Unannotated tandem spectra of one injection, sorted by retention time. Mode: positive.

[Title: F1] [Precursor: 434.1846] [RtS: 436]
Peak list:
119.0856, 100;
135.0806, 100;
166.0353, 43;
303.1133, 37

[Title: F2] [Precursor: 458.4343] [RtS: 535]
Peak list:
440.4247, 27;
441.4263, 16;
458.4355, 100

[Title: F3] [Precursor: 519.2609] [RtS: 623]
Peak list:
477.3300, 26;
478.3402, 12;
516.3932, 4;
519.2612, 100

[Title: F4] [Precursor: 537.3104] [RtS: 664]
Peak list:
135.1194, 3;
535.3928, 4;
537.3085, 100

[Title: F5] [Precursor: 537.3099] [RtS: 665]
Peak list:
536.5050, 3;
537.3093, 100

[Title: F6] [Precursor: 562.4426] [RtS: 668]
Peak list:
448.2629, 4;
559.5090, 4;
560.4024, 11;
562.4436, 100

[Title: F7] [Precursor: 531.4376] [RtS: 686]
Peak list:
529.4120, 4;
531.4366, 100

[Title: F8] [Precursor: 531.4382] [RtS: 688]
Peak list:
529.4255, 3;
531.4378, 100

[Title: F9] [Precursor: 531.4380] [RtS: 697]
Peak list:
529.4220, 23;
531.4355, 100

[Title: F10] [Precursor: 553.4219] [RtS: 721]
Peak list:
550.6250, 5;
551.6263, 4;
553.4216, 100

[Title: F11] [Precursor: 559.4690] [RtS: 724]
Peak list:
559.3909, 4;
559.4675, 100

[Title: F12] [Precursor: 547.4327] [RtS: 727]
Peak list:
545.4186, 10;
547.4307, 100

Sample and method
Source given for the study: Homo sapiens
MS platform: maXis
Data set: Mattress Dust
Repository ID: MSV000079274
